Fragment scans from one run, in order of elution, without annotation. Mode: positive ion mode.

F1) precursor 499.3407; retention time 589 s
data = [(499.3382, 100.0), (140.0674, 38.0), (497.2786, 29.1), (372.2227, 16.7), (496.3385, 6.1), (373.2288, 5.7), (497.3260, 5.1), (141.0790, 5.0), (142.9488, 4.7), (496.4169, 4.6), (315.7232, 4.5), (441.2042, 4.5), (469.2369, 4.4), (229.0461, 4.1)]

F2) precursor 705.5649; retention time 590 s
data = [(349.2742, 100.0), (184.0748, 76.7), (379.2816, 23.6), (350.2759, 15.2), (703.5698, 10.3), (349.2148, 7.8), (351.2928, 5.5)]

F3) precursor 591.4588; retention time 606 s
data = [(591.4567, 100.0), (533.2574, 10.4), (293.2121, 7.5), (321.2440, 5.0), (104.1071, 4.6), (505.2284, 4.5), (460.2172, 3.2), (409.3642, 3.2), (162.1145, 2.9), (487.2533, 2.9), (461.2284, 2.8), (435.8191, 2.5), (462.2451, 2.5), (455.3530, 2.4)]

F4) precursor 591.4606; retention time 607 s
data = [(591.4585, 100.0), (293.2120, 7.6), (533.2535, 7.4), (445.1979, 5.3), (505.2158, 5.0), (447.2189, 4.4), (460.2241, 4.4), (321.2379, 3.6), (461.2267, 3.6), (417.1707, 3.0), (506.2269, 2.9), (459.2173, 2.3), (462.2337, 2.2), (431.1926, 2.1)]

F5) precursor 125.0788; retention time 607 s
data = [(125.0756, 100.0), (84.9583, 15.2)]

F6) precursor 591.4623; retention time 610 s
data = [(591.4586, 100.0), (533.2574, 10.1), (460.2295, 8.9), (505.2191, 5.2), (321.2440, 4.3), (461.2320, 3.7), (534.2604, 3.2), (447.2238, 2.9), (445.2058, 2.8), (435.3040, 2.6), (589.3499, 2.5), (389.3508, 2.4), (459.2178, 2.0), (293.2103, 2.0)]

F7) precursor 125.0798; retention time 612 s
data = [(83.0586, 100.0), (96.0448, 51.2)]

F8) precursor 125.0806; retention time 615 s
data = [(116.9712, 100.0), (120.9888, 100.0), (112.9658, 82.8), (107.0602, 62.1), (80.0514, 51.7)]

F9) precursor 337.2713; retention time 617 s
data = [(337.2715, 100.0), (331.2173, 11.6), (335.3120, 3.3), (335.2536, 3.0), (317.2993, 2.7), (303.2492, 2.6), (236.8565, 2.6), (335.1797, 2.6), (294.7408, 2.4), (173.0911, 2.1), (285.2235, 2.1), (206.0948, 1.8), (335.2148, 1.8), (261.2573, 1.7)]

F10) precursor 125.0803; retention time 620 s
data = [(108.0438, 100.0), (115.0329, 46.9), (84.9610, 40.6), (78.0325, 39.1), (96.0423, 35.9), (115.9614, 25.0), (116.9739, 18.8)]

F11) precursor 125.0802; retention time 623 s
data = [(116.9709, 100.0), (81.0540, 75.0), (106.0300, 50.0)]

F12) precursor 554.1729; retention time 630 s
data = [(223.0642, 100.0), (371.0984, 97.6), (225.0434, 95.5), (299.0631, 81.1), (355.0710, 47.9), (372.1013, 39.2), (224.0620, 36.7), (285.0048, 33.9), (300.0653, 33.2), (297.0858, 32.2), (356.0731, 29.4), (227.0414, 23.1), (411.3494, 22.4), (410.7648, 21.3)]

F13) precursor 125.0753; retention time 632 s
data = [(125.0751, 100.0), (108.0445, 22.8), (117.0397, 11.4)]

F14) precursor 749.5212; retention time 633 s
data = [(184.0748, 100.0), (749.5176, 95.7), (577.5207, 25.1), (746.5952, 23.4), (747.6111, 16.7), (349.2780, 15.6), (435.2703, 12.1), (185.0782, 10.4), (125.0002, 8.0), (746.5020, 7.0), (337.2461, 6.7), (390.1751, 6.5), (400.7847, 6.3), (745.5967, 6.2)]

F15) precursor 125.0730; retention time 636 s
data = [(125.0744, 100.0), (115.9597, 15.4), (83.0586, 11.4), (84.9572, 10.0), (80.0495, 9.0)]

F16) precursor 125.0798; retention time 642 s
data = [(115.9376, 100.0), (115.9574, 85.2), (84.9611, 81.5)]

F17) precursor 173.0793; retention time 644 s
data = [(173.0793, 100.0), (156.9798, 13.5), (113.0346, 10.8), (156.0325, 10.0), (130.0644, 8.8), (90.0512, 8.5), (153.9611, 5.0)]

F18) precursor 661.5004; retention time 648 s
data = [(661.5023, 100.0), (337.2372, 59.6), (347.2523, 16.8), (338.2394, 6.7), (659.4378, 5.6), (658.4748, 4.7), (659.5072, 3.7), (325.9473, 2.5), (233.1696, 2.4), (659.0156, 2.4)]

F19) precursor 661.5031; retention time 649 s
data = [(661.5012, 100.0), (337.2367, 68.2), (659.4726, 7.3), (338.2355, 6.2), (348.2562, 6.0), (658.4522, 5.1), (347.2651, 5.0), (659.4160, 3.7), (495.2716, 3.6), (520.4677, 3.6), (86.0971, 3.4), (133.1028, 2.9), (216.0626, 2.9), (121.0826, 2.8)]

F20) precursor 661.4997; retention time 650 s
data = [(661.4983, 100.0), (337.2383, 66.4), (347.2598, 17.2), (216.0670, 12.3), (551.3215, 9.0), (659.4965, 7.8), (524.5056, 7.4), (659.4500, 6.6), (607.3961, 5.4), (144.9417, 5.3), (337.1825, 5.1), (275.1721, 4.7), (183.1449, 4.0), (137.1321, 3.8)]

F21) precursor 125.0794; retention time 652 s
data = [(125.0817, 100.0), (102.9450, 22.9), (116.9707, 22.3), (81.0716, 17.8), (79.0262, 17.3), (85.0395, 11.2), (115.9611, 6.1)]

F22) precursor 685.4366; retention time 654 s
data = [(685.4378, 100.0), (317.1746, 8.2), (242.1876, 7.6), (373.2808, 7.4), (420.7506, 7.2), (244.1637, 7.0), (554.3630, 7.0), (682.7888, 7.0), (232.0878, 6.8), (510.5266, 6.8), (314.0951, 6.6), (331.0844, 6.6), (683.4557, 6.6), (683.3330, 6.0)]

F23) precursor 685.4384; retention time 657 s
data = [(685.4344, 100.0), (184.0717, 10.0), (683.5358, 8.0), (683.4453, 6.3), (682.6884, 5.9), (195.0039, 5.8), (357.2686, 5.2), (259.0509, 4.4), (313.2845, 4.3), (643.4905, 4.0), (384.1442, 3.9), (391.7813, 3.9), (391.2834, 3.7), (534.3006, 3.7)]

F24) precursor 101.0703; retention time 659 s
data = [(101.0695, 100.0), (98.0112, 8.8)]

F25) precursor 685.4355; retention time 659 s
data = [(685.4395, 100.0), (279.2291, 9.1), (184.0724, 9.0), (683.4359, 7.7), (673.5921, 7.1), (360.7586, 6.5), (355.2707, 6.3), (419.2836, 6.0), (357.2804, 5.4), (137.0614, 5.1), (139.0784, 5.1), (683.4882, 5.1), (400.1480, 4.9), (385.1841, 4.8)]

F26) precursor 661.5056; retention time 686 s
data = [(661.5016, 100.0), (439.1975, 3.7), (495.2730, 3.4), (658.4557, 3.0), (659.5355, 2.9), (335.2243, 2.5), (551.3350, 2.4), (658.5176, 2.4), (160.1534, 2.3), (261.2281, 2.3), (433.2403, 2.1), (522.5010, 2.1), (101.0730, 2.0), (442.2236, 1.9)]

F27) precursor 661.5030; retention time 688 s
data = [(661.4980, 100.0), (551.3405, 5.1), (383.1372, 4.4), (659.4890, 4.2), (439.1985, 4.1), (658.4669, 3.8), (495.2654, 3.7), (552.3230, 3.3), (659.4494, 3.1), (440.2022, 3.1), (453.0614, 2.6), (659.3588, 2.3), (135.1204, 2.2), (166.1316, 2.1)]

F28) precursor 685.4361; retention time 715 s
data = [(685.4350, 100.0), (184.0750, 4.8), (636.5139, 3.5), (598.7799, 3.1), (175.1272, 3.1), (258.1721, 3.1), (683.4836, 2.9), (141.0997, 2.9), (373.2074, 2.9), (203.1285, 2.6), (496.8319, 2.6), (682.6403, 2.6), (221.1169, 2.3), (316.0954, 2.3)]

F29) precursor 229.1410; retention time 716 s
data = [(229.1409, 100.0), (187.1255, 15.3), (163.9750, 14.1), (204.1045, 11.2), (186.9808, 10.0), (157.1185, 9.2), (212.1243, 8.8), (159.0541, 8.4), (185.0282, 8.4), (181.9778, 8.0), (145.9557, 7.6), (148.0817, 5.2)]

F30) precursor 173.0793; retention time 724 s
data = [(173.0807, 100.0), (130.0608, 19.4), (154.9719, 15.1), (130.0883, 5.6), (151.9452, 5.6)]

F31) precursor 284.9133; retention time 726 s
data = [(210.8846, 100.0), (261.8898, 53.4), (220.8345, 37.5), (227.1374, 35.2), (239.1180, 34.1), (201.0983, 31.8), (280.9150, 31.8), (99.1110, 29.5), (137.0953, 29.5), (171.1191, 29.5), (283.2738, 28.4), (115.9657, 27.3), (129.9917, 26.1), (283.1674, 26.1)]

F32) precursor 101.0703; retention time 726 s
data = [(101.0713, 100.0), (98.0111, 9.8)]

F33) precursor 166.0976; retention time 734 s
data = [(166.0957, 100.0), (124.0876, 66.3), (149.0299, 22.1), (86.0656, 19.3), (120.0787, 16.5), (109.0724, 12.0), (83.0603, 11.6), (148.0841, 8.0), (80.9388, 7.6)]

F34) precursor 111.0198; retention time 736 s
data = [(97.0084, 100.0), (106.0167, 69.1), (88.9980, 32.0), (88.0028, 29.7), (101.0111, 28.6), (111.0237, 22.3), (100.0118, 19.4), (107.0148, 16.6), (98.0049, 13.7), (109.0184, 9.1)]

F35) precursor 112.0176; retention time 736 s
data = [(97.0080, 100.0), (88.0040, 50.2), (89.0010, 36.1), (98.0045, 30.4), (109.0195, 22.1), (106.0146, 20.9), (107.0129, 20.5), (100.0103, 15.6), (108.0138, 14.8), (96.0091, 10.6), (107.8700, 8.7), (99.8765, 4.2)]

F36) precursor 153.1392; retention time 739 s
data = [(153.1391, 100.0), (83.0713, 5.3)]

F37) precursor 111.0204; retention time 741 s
data = [(106.0155, 100.0), (97.0101, 80.6), (89.0013, 51.3), (97.9988, 31.9), (88.0032, 14.1), (107.0145, 13.1), (111.0200, 10.5)]

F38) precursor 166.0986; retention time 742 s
data = [(124.0847, 100.0), (120.0790, 35.5), (126.0774, 32.9), (148.0861, 25.0)]

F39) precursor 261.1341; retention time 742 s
data = [(261.1319, 100.0), (116.9704, 17.2), (212.8835, 15.6), (237.9994, 10.7), (180.0989, 10.2), (210.8761, 10.2), (217.1652, 10.2), (204.0068, 8.2), (230.8730, 7.4), (233.9439, 4.9)]

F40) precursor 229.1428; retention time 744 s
data = [(229.1401, 100.0), (90.9755, 8.4), (195.9053, 8.2), (182.8916, 6.7), (163.9651, 6.5), (186.1141, 6.0), (145.9551, 5.7), (200.9738, 5.5), (119.9722, 4.7), (159.9669, 4.7), (184.8875, 4.2), (121.9782, 4.0), (204.0960, 3.0), (200.0429, 2.7)]

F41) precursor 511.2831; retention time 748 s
data = [(142.9415, 100.0), (508.5437, 39.4), (511.2812, 35.3), (509.5507, 26.9), (508.5816, 14.4), (382.3640, 11.9), (267.1299, 10.6), (369.3431, 10.3), (284.2894, 9.9), (300.2939, 9.9), (509.5173, 9.3), (147.1197, 9.0), (509.3170, 9.0), (236.1405, 8.7)]

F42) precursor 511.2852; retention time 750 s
data = [(142.9377, 100.0), (508.5478, 33.6), (511.2910, 31.8), (509.5440, 14.1), (160.9484, 11.0), (443.3219, 10.8), (144.9387, 9.6), (445.3377, 9.4), (339.2938, 7.7), (235.1200, 6.7), (509.4881, 6.7), (491.3397, 6.5), (163.1462, 5.9), (294.1825, 5.7)]

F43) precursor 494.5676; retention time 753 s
data = [(494.5684, 100.0), (453.3293, 13.0), (361.1782, 3.9), (366.1775, 3.6), (158.0532, 3.1), (326.0940, 3.1), (164.1524, 2.9), (459.7888, 2.9), (441.8000, 2.7), (174.9943, 2.6), (348.3597, 2.6), (490.3801, 2.6), (184.0228, 2.5), (187.0447, 2.5)]

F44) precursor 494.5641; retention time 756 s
data = [(494.5675, 100.0), (216.1404, 12.6), (453.3433, 6.9), (234.1470, 4.6), (187.0325, 4.5), (188.1036, 3.0), (217.1392, 3.0), (202.1310, 2.8), (227.8486, 2.7), (212.9897, 2.2), (270.3140, 2.2), (171.0750, 2.1), (182.0916, 2.1), (238.0614, 2.1)]

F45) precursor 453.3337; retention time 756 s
data = [(453.3341, 100.0), (187.0351, 13.1), (345.2121, 9.4), (311.2640, 7.5), (237.0457, 6.8), (184.0751, 6.6), (265.2197, 6.1), (261.8970, 5.9), (284.2975, 5.9), (325.3238, 5.9), (200.1985, 5.2), (281.9532, 5.2), (436.4152, 5.2), (142.0651, 4.7)]

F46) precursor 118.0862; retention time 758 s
data = [(118.0854, 100.0), (94.9421, 4.7)]

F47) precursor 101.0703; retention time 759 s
data = [(101.0696, 100.0), (89.0017, 8.4), (84.0467, 6.5), (98.0037, 6.3)]

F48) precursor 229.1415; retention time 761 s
data = [(229.1429, 100.0), (119.9675, 14.3), (186.9769, 10.5), (163.0011, 8.0), (211.1256, 6.8), (171.0920, 4.6)]

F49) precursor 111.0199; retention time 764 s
data = [(97.0094, 100.0), (88.0031, 40.5), (109.0177, 36.6), (106.0145, 31.0), (105.9897, 13.8), (105.9235, 7.3)]

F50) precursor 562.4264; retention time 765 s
data = [(562.4222, 100.0), (308.1283, 23.1), (309.1300, 16.6), (392.2285, 10.1), (559.5197, 10.0), (420.2537, 8.4), (280.0972, 7.9), (378.2092, 7.8), (559.3798, 7.6), (295.1160, 6.8), (547.4005, 6.3), (548.4044, 5.9), (294.1128, 5.7), (542.4966, 5.5)]

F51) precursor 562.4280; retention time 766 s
data = [(562.4266, 100.0), (559.5123, 19.3), (559.3885, 13.5), (295.1179, 10.2), (294.1114, 9.9), (308.1242, 8.0), (560.5260, 7.8), (350.1723, 4.9), (392.2210, 4.9), (560.3998, 4.9), (309.1349, 4.7), (378.2067, 4.6), (547.4046, 4.5), (546.3841, 4.4)]

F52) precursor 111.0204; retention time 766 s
data = [(88.0047, 100.0), (97.0110, 69.7), (109.0210, 50.3), (106.0143, 41.9), (89.0005, 21.3), (103.9381, 18.7), (98.0105, 17.4), (100.0110, 16.8), (98.9813, 16.1), (92.0522, 14.8)]

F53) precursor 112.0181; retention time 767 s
data = [(97.0107, 100.0), (109.0177, 87.4), (106.0148, 60.5), (107.0179, 42.0), (99.0087, 33.6), (98.0058, 30.2), (88.0033, 21.9)]

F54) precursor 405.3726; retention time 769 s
data = [(405.3730, 100.0), (111.0463, 22.2), (219.2063, 14.6), (108.0560, 11.8), (403.3046, 11.1), (377.1830, 10.8), (221.0632, 9.0), (329.0972, 9.0), (163.1494, 8.0), (191.0072, 8.0), (346.1701, 7.6), (202.0901, 6.9), (230.1522, 6.9), (94.0594, 6.6)]

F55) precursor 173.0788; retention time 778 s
data = [(173.0811, 100.0), (116.9716, 12.9), (130.0645, 10.6)]

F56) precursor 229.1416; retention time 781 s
data = [(229.1421, 100.0), (186.9814, 20.4), (144.9911, 12.8), (129.9707, 11.3), (173.1066, 8.7), (145.9524, 8.3), (147.1052, 8.3), (185.0931, 7.9), (168.0811, 7.2), (184.8893, 5.3)]

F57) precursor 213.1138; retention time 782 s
data = [(213.1129, 100.0), (130.0817, 5.2)]

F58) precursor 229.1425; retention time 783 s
data = [(229.1413, 100.0), (163.9661, 16.7), (184.8896, 15.3), (181.9790, 14.2), (178.9234, 11.3), (151.1131, 7.2), (180.0724, 6.5), (190.1174, 5.2), (172.0383, 4.7), (189.0738, 4.7), (162.0476, 4.5), (167.0656, 4.5), (185.0997, 4.5), (117.9803, 4.3)]

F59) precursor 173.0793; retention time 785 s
data = [(173.0782, 100.0), (130.0622, 17.2), (146.1003, 12.2), (89.0679, 7.6), (133.9289, 7.6)]

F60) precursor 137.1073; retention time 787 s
data = [(137.1097, 100.0), (119.0674, 16.2), (96.0763, 15.2), (107.0624, 13.8), (109.0764, 10.9)]

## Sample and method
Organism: Mus musculus
MS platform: maXis
Preparation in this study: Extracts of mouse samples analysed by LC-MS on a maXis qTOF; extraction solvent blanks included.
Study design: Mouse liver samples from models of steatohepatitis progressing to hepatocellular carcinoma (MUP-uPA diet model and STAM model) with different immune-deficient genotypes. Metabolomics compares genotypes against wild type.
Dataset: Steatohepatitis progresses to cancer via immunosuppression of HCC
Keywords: HCC, NAFLD, NASH
